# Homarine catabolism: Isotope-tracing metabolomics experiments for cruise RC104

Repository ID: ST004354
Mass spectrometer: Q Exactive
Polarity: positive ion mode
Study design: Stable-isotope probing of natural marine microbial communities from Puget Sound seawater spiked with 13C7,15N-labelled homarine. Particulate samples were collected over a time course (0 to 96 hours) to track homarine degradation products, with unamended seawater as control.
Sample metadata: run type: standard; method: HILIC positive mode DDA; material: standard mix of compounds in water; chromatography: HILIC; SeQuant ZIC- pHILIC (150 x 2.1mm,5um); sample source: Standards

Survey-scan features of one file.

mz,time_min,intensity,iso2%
289.0301,12.10,1.4e4,-
204.1231,12.10,9.1e3,-
245.0954,12.10,7.3e3,-
210.0584,12.10,7.1e3,-
190.0257,12.13,3.5e4,-
169.0408,12.13,1.6e4,-
305.0076,12.13,1.4e4,-
414.9805,12.13,1.3e4,-
115.0603,12.13,1.1e4,-
87.0446,12.13,8.1e3,-
329.0225,12.13,7.8e3,-
137.0561,12.13,6.6e3,-
268.9773,12.13,6.5e3,-
233.9805,12.15,3.0e4,-
230.0057,12.15,2.4e4,-
288.0437,12.15,1.6e4,-
123.1129,12.15,1.5e4,-
352.9802,12.15,1.4e4,-
126.0220,12.15,1.1e4,-
542.9404,12.15,1.0e4,-
290.2688,12.15,8.5e3,-
520.3551,12.15,7.8e3,-
153.9933,12.15,6.6e3,-
169.0430,12.17,1.2e4,-
345.9158,12.17,1.1e4,-
229.1992,12.17,6.7e3,-
83.0211,12.17,6.6e3,-
184.0318,12.20,6.9e3,-
215.0888,12.22,1.8e4,-
330.0603,12.22,1.2e4,-
128.1184,12.22,1.1e4,-
129.1024,12.22,8.4e3,-
309.0943,12.24,1.7e4,-
501.9136,12.24,1.4e4,-
345.9417,12.24,1.1e4,-
223.0965,12.24,9.9e3,-
83.0177,12.24,8.8e3,-
181.0626,12.24,8.0e3,-
96.0449,12.24,7.5e3,-
324.9680,12.24,7.0e3,-
210.0724,12.26,2.2e4,-
238.0523,12.26,1.7e4,-
512.8950,12.26,1.2e4,-
196.0394,12.26,7.8e3,-
73.0785,12.26,7.2e3,-
438.1969,12.29,1.6e4,-
226.0499,12.29,1.3e4,-
168.0117,12.29,1.2e4,-
279.0012,12.29,1.1e4,-
254.0298,12.29,1.1e4,-
434.9295,12.29,8.1e3,-
180.0729,12.29,7.8e3,-
134.0965,12.29,7.2e3,-
399.0639,12.31,2.7e4,-
273.9396,12.31,8.8e3,-
163.0754,12.31,7.6e3,-
83.5365,12.31,6.6e3,-
266.0298,12.33,1.8e4,-
382.2070,12.33,1.2e4,-
237.0183,12.33,1.1e4,-
221.0883,12.33,1.1e4,-
166.0735,12.33,9.3e3,-
179.0278,12.33,7.1e3,-
252.0829,12.36,2.8e4,-
377.0434,12.36,2.1e4,-
292.0626,12.36,1.0e4,-
393.0208,12.36,9.7e3,-
291.0285,12.36,8.9e3,-
164.1774,12.36,8.1e3,-
128.1183,12.36,8.0e3,-
381.0893,12.36,7.7e3,-
225.9841,12.36,7.2e3,-
227.0339,12.38,2.5e4,-
211.0564,12.38,2.4e4,-
122.9686,12.38,2.2e4,-
377.0558,12.38,1.1e4,-
126.0352,12.38,1.0e4,-
150.0268,12.38,8.1e3,-
167.0615,12.38,7.9e3,-
75.0941,12.38,7.7e3,-
226.1801,12.38,7.5e3,-
121.9581,12.38,7.2e3,-
220.0816,12.41,3.0e4,-
233.0382,12.41,1.7e4,-
358.2012,12.41,9.6e3,-
308.0403,12.41,8.8e3,-
158.1540,12.41,7.6e3,-
87.0446,12.41,6.9e3,-
227.0182,12.43,3.0e4,-
154.9478,12.43,2.4e4,-
190.9564,12.43,2.0e4,-
265.1394,12.43,1.1e4,-
362.9273,12.43,8.4e3,-
107.0607,12.43,8.0e3,-
399.0253,12.43,7.8e3,-
73.5324,12.45,3.0e4,-
132.9659,12.45,1.1e4,-
149.0135,12.45,7.1e3,-
262.0506,12.47,1.3e4,-
517.8913,12.47,1.2e4,-
254.9656,12.47,9.6e3,-
167.0927,12.47,9.6e3,-
81.5212,12.47,8.9e3,-
103.0870,12.47,8.6e3,-
406.9172,12.47,8.5e3,-
199.1805,12.47,8.5e3,-
321.0374,12.50,2.1e4,-
125.0000,12.50,2.0e4,-
202.1187,12.50,1.4e4,-
323.0702,12.50,1.1e4,-
114.0665,12.50,7.9e3,-
198.1278,12.50,7.4e3,-
185.0704,12.52,1.4e4,-
346.0863,12.52,1.4e4,-
272.1427,12.52,1.3e4,-
202.0710,12.52,9.4e3,-
344.9554,12.52,9.0e3,-
498.9150,12.52,8.0e3,-
181.9945,12.52,7.3e3,-
453.9933,12.52,6.6e3,-
206.0553,12.54,2.9e4,-
281.0573,12.54,1.9e4,-
98.9846,12.54,1.8e4,-
99.9878,12.54,1.2e4,-
203.9557,12.54,9.8e3,-
305.0597,12.54,9.7e3,-
177.1001,12.54,9.2e3,-
304.0257,12.54,9.0e3,-
239.0989,12.57,2.8e4,-
123.1120,12.57,2.2e4,-
198.0850,12.57,1.5e4,-
287.0617,12.57,1.5e4,-
164.1771,12.57,1.2e4,-
255.0764,12.57,1.2e4,-
133.0635,12.57,1.1e4,-
238.0664,12.57,9.0e3,-
117.1025,12.57,7.3e3,-
149.1173,12.57,6.6e3,-
116.0709,12.59,2.2e4,-
120.1021,12.59,2.2e4,-
206.9340,12.59,1.5e4,-
102.5359,12.59,1.5e4,-
114.0553,12.59,1.4e4,-
163.9561,12.59,1.2e4,-
138.9315,12.59,8.9e3,-
88.0893,12.59,8.6e3,-
264.0458,12.59,8.2e3,-
244.9345,12.59,7.8e3,-
213.9246,12.59,6.9e3,-
253.9648,12.61,3.4e4,-
232.9837,12.61,2.4e4,-
215.0891,12.61,2.0e4,-
188.9234,12.61,1.2e4,-
115.0869,12.61,1.0e4,-
165.0509,12.61,9.4e3,-
256.2634,12.61,8.2e3,-
128.0820,12.61,8.1e3,-
199.1694,12.61,7.0e3,-
197.0408,12.64,3.3e4,-
95.0496,12.64,3.3e4,-
158.0149,12.64,3.1e4,-
219.0226,12.64,1.9e4,-
496.9175,12.64,1.7e4,-
398.9676,12.64,1.4e4,-
255.9624,12.64,1.3e4,-
278.0470,12.64,1.0e4,-
115.9644,12.64,8.7e3,-
95.0860,12.64,7.5e3,-
320.1096,12.64,7.2e3,-
412.9475,12.66,1.8e4,-
88.0399,12.66,1.7e4,-
238.0674,12.66,1.6e4,-
438.9977,12.66,1.1e4,-
160.0125,12.66,9.1e3,-
74.0243,12.66,9.1e3,-
222.9526,12.66,8.9e3,-
213.0182,12.66,8.7e3,-
184.0375,12.66,7.9e3,-
142.1227,12.66,7.2e3,-
247.9605,12.68,2.7e4,-
201.0013,12.68,1.2e4,-
390.9396,12.68,1.2e4,-
294.0245,12.68,1.1e4,-
199.1806,12.68,8.1e3,-
298.0526,12.68,7.9e3,-
361.9192,12.68,7.7e3,-
247.9831,12.68,7.7e3,-
122.9699,12.68,7.1e3,-
209.0520,12.68,7.0e3,-
156.9827,12.71,2.5e4,-
220.9196,12.71,1.7e4,-
298.0967,12.71,1.2e4,-
277.0131,12.71,1.2e4,-
197.9720,12.71,1.1e4,-
160.0968,12.71,1.0e4,-
443.1343,12.73,2.2e4,-
254.0448,12.73,1.2e4,-
261.1433,12.75,9.6e3,-
250.0935,12.75,8.8e3,-
362.9275,12.75,8.1e3,-
